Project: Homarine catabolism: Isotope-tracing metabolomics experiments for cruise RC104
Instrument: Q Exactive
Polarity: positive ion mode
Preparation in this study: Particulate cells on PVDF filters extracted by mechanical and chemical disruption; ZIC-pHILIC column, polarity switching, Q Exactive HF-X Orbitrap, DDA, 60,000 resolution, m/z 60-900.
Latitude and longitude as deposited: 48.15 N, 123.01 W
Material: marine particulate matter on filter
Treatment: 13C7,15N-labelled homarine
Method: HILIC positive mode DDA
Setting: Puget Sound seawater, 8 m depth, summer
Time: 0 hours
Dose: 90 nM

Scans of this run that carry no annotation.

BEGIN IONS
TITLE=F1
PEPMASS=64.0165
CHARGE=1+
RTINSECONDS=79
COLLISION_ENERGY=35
64.019 100
62.287 57
57.858 55
END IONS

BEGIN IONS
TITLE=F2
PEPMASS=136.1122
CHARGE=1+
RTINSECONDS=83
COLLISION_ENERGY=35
136.112 100
121.089 2
END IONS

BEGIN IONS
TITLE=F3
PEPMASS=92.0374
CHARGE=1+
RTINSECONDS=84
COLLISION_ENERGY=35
52.019 100
65.027 19
92.037 13
80.010 7
END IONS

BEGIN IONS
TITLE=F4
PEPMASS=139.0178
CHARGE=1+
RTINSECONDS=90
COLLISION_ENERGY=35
56.966 100
121.040 58
121.943 53
111.092 50
98.122 37
75.893 29
66.078 27
END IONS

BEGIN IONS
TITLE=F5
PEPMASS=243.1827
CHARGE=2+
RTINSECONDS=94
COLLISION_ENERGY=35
102.092 100
243.184 97
97.029 51
157.050 44
226.180 37
302.196 37
123.117 32
129.055 26
81.071 16
203.055 16
62.061 15
193.139 14
167.070 12
95.086 9
END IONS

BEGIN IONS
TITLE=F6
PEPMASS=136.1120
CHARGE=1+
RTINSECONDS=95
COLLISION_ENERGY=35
136.112 100
121.089 2
END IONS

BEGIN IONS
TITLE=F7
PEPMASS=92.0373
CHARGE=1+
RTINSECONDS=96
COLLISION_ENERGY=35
52.019 100
65.027 24
92.037 14
80.059 6
END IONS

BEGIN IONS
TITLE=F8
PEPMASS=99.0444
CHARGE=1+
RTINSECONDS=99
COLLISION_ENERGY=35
99.044 100
55.019 70
58.066 2
81.045 2
82.066 2
END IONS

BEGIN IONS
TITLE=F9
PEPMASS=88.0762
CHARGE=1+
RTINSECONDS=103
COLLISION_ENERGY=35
88.076 100
70.066 69
71.050 7
70.999 3
54.023 2
END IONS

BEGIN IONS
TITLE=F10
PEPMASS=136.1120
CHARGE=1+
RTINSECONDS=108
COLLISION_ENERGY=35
136.112 100
121.089 2
END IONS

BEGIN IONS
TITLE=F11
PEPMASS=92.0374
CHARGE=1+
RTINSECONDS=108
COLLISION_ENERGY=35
52.019 100
65.027 14
66.022 8
92.038 7
63.069 6
END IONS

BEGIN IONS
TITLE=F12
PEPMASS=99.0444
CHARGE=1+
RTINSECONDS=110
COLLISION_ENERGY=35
58.066 100
99.045 98
55.019 66
82.066 2
END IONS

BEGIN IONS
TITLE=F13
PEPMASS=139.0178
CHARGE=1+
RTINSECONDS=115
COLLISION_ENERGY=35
56.966 100
121.040 67
93.070 37
111.056 35
121.102 35
97.076 35
121.942 35
70.103 34
98.097 33
79.869 32
82.066 28
END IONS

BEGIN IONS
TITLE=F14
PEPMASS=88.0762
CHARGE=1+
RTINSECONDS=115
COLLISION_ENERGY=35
88.076 100
70.066 73
71.050 8
END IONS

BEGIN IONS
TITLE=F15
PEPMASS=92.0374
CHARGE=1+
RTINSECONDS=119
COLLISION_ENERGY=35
52.019 100
65.027 22
92.037 11
51.063 6
53.969 6
END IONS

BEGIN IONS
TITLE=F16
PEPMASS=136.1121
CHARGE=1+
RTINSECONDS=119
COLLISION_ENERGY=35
136.112 100
121.089 2
END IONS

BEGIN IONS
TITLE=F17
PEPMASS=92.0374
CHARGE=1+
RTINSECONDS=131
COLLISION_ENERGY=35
52.019 100
65.027 20
92.037 17
66.022 16
69.081 7
63.001 6
83.892 6
END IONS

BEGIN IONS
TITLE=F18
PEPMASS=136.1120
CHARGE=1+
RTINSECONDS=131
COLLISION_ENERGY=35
136.112 100
121.089 2
END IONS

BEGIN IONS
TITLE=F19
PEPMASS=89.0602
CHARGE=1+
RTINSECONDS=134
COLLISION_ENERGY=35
72.082 100
72.045 27
89.060 19
55.055 15
71.069 5
END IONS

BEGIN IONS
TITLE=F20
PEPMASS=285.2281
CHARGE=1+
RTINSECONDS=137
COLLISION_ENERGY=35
59.061 100
217.011 9
143.118 5
114.092 3
285.228 2
END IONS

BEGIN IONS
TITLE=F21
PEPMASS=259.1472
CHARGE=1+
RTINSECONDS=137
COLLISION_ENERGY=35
217.159 100
231.175 70
219.766 69
125.060 63
213.164 60
57.071 48
99.045 46
175.112 44
133.102 42
171.117 36
213.128 35
183.066 33
147.117 32
109.065 31
END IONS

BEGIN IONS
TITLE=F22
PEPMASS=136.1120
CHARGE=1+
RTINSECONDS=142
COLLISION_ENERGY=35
136.112 100
121.089 2
END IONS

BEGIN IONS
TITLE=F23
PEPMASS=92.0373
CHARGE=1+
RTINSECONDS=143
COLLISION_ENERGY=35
52.019 100
65.027 25
92.037 13
70.286 7
60.750 6
83.659 6
END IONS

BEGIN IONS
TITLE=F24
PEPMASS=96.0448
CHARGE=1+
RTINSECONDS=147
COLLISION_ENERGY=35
96.045 100
68.050 2
END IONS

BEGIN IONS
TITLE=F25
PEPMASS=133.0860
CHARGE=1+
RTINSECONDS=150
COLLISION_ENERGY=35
89.060 100
88.022 87
105.070 77
80.097 69
END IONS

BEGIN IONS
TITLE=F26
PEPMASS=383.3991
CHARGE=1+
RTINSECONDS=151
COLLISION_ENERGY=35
193.134 100
218.013 68
313.176 35
380.037 24
165.139 21
365.207 19
187.962 18
123.883 15
66.900 15
274.751 15
148.182 15
END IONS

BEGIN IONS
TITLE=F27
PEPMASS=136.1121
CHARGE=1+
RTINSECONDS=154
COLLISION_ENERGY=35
136.112 100
121.089 2
END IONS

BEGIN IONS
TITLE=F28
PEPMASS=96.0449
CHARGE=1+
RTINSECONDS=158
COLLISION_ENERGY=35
96.045 100
68.050 2
END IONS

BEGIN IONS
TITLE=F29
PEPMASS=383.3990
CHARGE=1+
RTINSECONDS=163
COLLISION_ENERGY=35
193.134 100
217.171 94
128.954 30
301.995 27
145.086 24
380.151 18
286.326 16
59.932 15
53.080 15
151.875 15
76.088 15
378.166 14
328.833 14
END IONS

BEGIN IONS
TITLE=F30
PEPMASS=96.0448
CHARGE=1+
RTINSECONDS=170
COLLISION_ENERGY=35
96.045 100
68.050 2
END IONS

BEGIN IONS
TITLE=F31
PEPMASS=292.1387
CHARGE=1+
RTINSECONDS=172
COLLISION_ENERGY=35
234.076 100
157.052 59
231.905 57
219.214 55
162.872 53
77.036 52
END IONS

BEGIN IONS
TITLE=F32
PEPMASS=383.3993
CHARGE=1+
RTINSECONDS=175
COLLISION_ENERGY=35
193.134 100
218.747 53
313.176 36
380.022 22
165.138 20
365.207 20
189.090 17
141.144 16
145.086 16
81.939 15
81.989 14
163.048 14
278.309 13
END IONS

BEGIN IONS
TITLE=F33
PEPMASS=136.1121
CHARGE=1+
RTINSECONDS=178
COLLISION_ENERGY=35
136.112 100
121.089 2
END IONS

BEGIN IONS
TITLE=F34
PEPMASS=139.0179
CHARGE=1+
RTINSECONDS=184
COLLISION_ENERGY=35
121.040 100
56.966 79
111.092 16
83.930 14
82.053 14
54.001 13
62.952 13
END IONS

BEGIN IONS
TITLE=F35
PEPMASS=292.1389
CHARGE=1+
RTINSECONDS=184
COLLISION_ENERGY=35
215.265 100
215.253 31
234.077 19
80.064 14
164.902 12
135.056 12
END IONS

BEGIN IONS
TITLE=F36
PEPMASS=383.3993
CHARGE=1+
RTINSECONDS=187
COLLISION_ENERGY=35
193.134 100
313.176 40
145.087 16
182.190 14
225.156 14
201.151 14
101.005 13
80.021 13
166.838 13
END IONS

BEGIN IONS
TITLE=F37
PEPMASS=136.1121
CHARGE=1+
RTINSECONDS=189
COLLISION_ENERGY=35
136.112 100
121.089 2
END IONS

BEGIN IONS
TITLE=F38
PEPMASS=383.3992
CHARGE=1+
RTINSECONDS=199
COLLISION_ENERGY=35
193.133 100
313.175 25
177.083 12
54.991 12
121.029 12
92.060 12
365.207 11
64.948 11
348.292 11
128.954 11
351.190 11
285.037 10
272.337 10
END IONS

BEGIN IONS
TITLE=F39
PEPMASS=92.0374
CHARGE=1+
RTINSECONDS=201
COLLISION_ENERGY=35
52.019 100
65.027 19
92.037 13
67.893 7
73.918 6
END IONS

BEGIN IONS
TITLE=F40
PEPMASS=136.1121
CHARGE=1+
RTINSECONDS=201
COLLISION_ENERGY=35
136.112 100
121.089 2
END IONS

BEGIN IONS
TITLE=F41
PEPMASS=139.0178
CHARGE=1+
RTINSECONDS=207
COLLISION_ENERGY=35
121.040 100
56.966 9
111.055 3
111.092 3
93.045 3
121.942 3
END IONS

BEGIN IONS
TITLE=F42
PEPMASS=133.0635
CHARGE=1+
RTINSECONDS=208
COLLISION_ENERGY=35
133.064 100
105.070 84
80.073 71
END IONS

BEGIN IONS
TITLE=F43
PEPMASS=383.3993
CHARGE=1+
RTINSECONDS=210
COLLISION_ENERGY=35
217.073 100
193.134 98
313.175 29
165.138 23
380.172 21
365.206 20
91.933 17
118.098 15
50.906 14
END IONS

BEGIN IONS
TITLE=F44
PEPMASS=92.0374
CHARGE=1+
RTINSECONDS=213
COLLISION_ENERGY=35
52.019 100
65.027 21
66.022 16
92.037 11
88.091 7
74.952 6
END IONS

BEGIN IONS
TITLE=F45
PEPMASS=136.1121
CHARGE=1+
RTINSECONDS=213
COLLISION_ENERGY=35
136.112 100
121.089 2
END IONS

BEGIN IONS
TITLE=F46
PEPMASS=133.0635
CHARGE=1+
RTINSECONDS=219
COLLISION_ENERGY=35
105.070 100
88.022 94
120.914 90
79.971 84
52.917 78
END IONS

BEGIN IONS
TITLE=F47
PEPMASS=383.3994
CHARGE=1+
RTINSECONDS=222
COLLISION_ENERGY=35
193.134 100
217.081 66
217.068 26
301.998 24
128.954 18
313.178 17
365.208 16
165.139 15
364.866 13
251.236 13
50.900 13
END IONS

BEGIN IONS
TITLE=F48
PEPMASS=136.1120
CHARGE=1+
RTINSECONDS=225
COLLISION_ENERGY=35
136.112 100
121.089 2
END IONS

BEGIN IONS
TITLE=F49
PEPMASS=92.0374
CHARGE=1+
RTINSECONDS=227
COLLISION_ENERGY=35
52.019 100
92.037 11
66.022 8
65.027 8
66.028 6
END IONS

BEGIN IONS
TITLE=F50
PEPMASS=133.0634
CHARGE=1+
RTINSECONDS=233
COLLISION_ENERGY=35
133.064 100
88.022 71
65.901 67
END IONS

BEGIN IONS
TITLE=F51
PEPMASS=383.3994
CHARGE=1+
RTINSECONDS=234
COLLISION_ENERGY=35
193.134 100
219.014 45
313.175 39
379.931 19
165.138 18
144.154 15
106.956 14
108.907 14
250.152 14
62.983 14
120.119 12
END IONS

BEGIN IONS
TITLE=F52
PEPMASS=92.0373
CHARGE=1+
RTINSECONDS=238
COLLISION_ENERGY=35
52.019 100
65.027 24
92.037 19
82.047 9
END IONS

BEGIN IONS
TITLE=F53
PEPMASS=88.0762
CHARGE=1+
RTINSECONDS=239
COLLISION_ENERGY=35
88.076 100
70.066 73
71.050 8
71.015 3
56.054 3
END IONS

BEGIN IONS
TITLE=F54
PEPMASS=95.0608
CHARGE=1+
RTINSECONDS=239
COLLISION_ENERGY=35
95.061 100
54.035 33
72.029 33
53.998 16
67.055 15
68.050 10
63.051 4
END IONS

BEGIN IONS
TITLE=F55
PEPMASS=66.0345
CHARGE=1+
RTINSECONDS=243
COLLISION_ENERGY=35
66.035 100
56.574 3
53.870 3
64.332 3
END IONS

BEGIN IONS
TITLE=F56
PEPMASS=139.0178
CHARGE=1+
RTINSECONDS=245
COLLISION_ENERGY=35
121.040 100
56.966 9
93.045 3
98.097 2
111.092 2
END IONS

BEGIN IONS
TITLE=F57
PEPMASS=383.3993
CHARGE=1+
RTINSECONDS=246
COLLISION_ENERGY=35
193.134 100
313.174 31
67.055 18
145.086 17
364.866 16
225.173 16
280.161 16
101.904 16
365.867 16
148.128 14
125.084 14
206.029 14
197.872 13
75.007 13
END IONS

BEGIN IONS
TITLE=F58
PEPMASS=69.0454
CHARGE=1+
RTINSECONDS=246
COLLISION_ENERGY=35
69.045 100
56.883 1
54.171 1
57.340 1
54.671 1
54.647 1
END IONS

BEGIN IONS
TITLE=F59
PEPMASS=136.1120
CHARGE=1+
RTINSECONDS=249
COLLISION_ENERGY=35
136.112 100
121.089 2
END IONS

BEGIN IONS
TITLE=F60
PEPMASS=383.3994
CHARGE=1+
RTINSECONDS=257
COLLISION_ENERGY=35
193.133 100
313.175 29
272.023 18
247.313 16
159.072 15
117.866 14
64.914 13
84.076 13
55.953 13
END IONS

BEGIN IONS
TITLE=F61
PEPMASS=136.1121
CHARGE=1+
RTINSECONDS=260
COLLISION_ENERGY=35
136.112 100
121.089 2
END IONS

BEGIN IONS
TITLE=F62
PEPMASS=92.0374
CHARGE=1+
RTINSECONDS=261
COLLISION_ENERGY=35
52.019 100
65.027 16
92.037 10
87.077 6
73.057 5
59.999 5
59.965 5
83.087 4
END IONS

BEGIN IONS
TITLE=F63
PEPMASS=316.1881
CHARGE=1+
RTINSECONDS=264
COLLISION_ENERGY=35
316.188 100
70.066 10
298.293 7
298.275 7
81.070 6
194.065 6
120.934 6
80.090 6
71.102 6
65.000 5
END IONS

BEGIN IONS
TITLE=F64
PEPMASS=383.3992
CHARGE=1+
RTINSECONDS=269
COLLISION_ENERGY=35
193.134 100
218.009 67
313.176 35
364.867 25
301.977 17
165.139 14
283.711 14
176.782 14
193.168 13
358.733 12
147.187 12
END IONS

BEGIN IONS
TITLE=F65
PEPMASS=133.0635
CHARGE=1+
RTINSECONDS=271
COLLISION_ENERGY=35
105.070 100
133.064 97
112.960 72
95.021 70
END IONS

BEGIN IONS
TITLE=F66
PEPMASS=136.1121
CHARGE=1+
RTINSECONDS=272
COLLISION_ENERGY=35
136.112 100
121.089 2
END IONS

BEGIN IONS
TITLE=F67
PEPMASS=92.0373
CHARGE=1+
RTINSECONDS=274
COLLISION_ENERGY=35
52.019 100
65.027 15
92.037 9
58.895 6
58.893 5
END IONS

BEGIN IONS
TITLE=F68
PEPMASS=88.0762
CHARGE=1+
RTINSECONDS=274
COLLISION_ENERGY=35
88.076 100
70.066 38
71.050 2
58.066 1
END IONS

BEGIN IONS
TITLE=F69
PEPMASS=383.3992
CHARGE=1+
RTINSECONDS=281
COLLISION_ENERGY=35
193.134 100
218.016 66
313.176 22
301.974 15
364.866 15
309.901 15
80.034 14
138.922 12
287.319 12
END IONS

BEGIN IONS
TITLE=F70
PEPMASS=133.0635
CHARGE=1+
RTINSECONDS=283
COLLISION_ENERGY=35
105.070 100
73.037 67
91.958 65
64.056 65
112.066 63
73.061 60
64.920 56
END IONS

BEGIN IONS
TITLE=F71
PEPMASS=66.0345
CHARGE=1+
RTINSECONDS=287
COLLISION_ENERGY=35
66.035 100
53.458 3
54.171 3
59.935 3
50.702 3
56.754 3
END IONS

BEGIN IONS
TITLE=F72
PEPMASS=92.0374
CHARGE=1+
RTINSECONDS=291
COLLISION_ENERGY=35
52.019 100
65.027 19
92.037 13
66.022 12
END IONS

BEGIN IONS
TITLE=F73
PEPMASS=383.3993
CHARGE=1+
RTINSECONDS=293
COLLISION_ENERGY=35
193.134 100
218.012 60
218.025 47
301.994 25
364.868 24
159.106 21
313.175 21
69.071 21
128.954 20
331.754 20
270.699 18
END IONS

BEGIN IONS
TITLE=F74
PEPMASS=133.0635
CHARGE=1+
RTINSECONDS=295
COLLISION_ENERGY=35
133.064 100
126.038 74
52.048 69
84.036 67
101.128 64
END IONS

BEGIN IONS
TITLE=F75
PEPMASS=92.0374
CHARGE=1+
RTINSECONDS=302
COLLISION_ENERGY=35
52.019 100
65.027 23
92.037 9
67.903 8
66.083 7
END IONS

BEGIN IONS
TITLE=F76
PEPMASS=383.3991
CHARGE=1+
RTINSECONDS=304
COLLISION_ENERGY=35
193.134 100
218.020 66
234.077 23
313.177 20
128.954 20
165.139 19
364.869 17
276.932 15
162.010 13
73.959 12
END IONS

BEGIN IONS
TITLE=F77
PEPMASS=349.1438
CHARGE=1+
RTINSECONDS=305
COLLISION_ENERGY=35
136.062 100
318.662 85
276.694 82
89.051 77
73.004 73
END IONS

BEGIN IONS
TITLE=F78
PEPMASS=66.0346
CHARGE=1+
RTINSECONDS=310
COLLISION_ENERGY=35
66.035 100
59.817 3
61.695 3
57.999 3
END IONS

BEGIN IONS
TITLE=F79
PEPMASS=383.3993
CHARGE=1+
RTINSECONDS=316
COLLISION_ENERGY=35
193.134 100
218.016 63
128.953 20
313.176 20
165.139 17
145.086 17
196.170 16
365.206 16
190.793 13
213.197 13
79.962 12
59.980 10
END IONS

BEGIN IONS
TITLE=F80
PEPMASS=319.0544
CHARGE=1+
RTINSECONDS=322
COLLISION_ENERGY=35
234.077 100
144.993 36
218.974 14
112.073 9
275.015 4
145.034 3
128.954 3
245.302 3
61.992 3
64.950 3
84.047 3
86.944 3
90.889 3
END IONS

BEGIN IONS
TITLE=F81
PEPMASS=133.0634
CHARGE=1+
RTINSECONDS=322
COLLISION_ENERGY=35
133.064 100
79.106 90
END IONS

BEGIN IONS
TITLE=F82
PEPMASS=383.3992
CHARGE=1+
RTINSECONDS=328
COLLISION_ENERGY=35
193.134 100
218.015 99
255.938 19
313.177 19
343.370 18
107.146 18
272.082 17
86.923 17
195.197 17
298.333 16
241.187 15
80.008 15
90.898 14
END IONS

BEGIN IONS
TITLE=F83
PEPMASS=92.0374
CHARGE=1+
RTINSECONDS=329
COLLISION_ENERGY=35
52.019 100
65.027 20
73.328 10
73.537 9
73.317 9
66.022 8
75.145 8
67.464 8
73.262 7
58.151 7
73.342 7
60.210 6
64.737 6
70.239 6
END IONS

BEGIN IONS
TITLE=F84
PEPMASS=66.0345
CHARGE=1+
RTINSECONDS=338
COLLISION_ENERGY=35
66.035 100
57.830 3
51.162 3
END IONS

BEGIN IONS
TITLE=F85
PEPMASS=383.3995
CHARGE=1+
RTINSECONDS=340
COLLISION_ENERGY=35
193.134 100
313.176 41
165.139 32
239.830 24
179.918 22
196.170 22
379.174 22
376.910 21
145.086 21
111.961 20
131.902 20
END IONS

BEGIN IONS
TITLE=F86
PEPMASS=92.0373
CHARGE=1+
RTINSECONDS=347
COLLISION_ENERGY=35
52.019 100
65.027 22
92.037 12
66.022 6
65.976 5
END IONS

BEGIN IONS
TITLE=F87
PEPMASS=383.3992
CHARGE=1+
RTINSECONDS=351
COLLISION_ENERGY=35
193.134 100
216.011 76
215.998 28
313.176 27
215.246 15
302.000 14
242.136 14
213.197 14
193.018 13
165.139 12
79.072 11
59.964 11
172.999 11
END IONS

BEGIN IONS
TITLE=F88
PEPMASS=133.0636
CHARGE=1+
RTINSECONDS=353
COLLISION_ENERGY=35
105.070 100
98.955 77
96.085 67
END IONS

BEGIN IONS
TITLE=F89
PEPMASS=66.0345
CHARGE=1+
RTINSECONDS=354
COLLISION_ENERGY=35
66.035 100
59.033 3
57.742 3
51.569 3
END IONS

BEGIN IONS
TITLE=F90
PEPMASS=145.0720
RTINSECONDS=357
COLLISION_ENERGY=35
145.072 100
121.966 15
101.055 6
100.079 5
101.062 5
100.086 4
102.059 3
62.930 2
130.053 2
130.060 2
101.083 1
131.057 1
END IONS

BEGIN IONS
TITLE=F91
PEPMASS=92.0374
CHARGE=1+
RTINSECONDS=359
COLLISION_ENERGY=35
52.019 100
65.027 22
92.037 12
63.051 8
80.100 7
50.042 7
71.989 6
END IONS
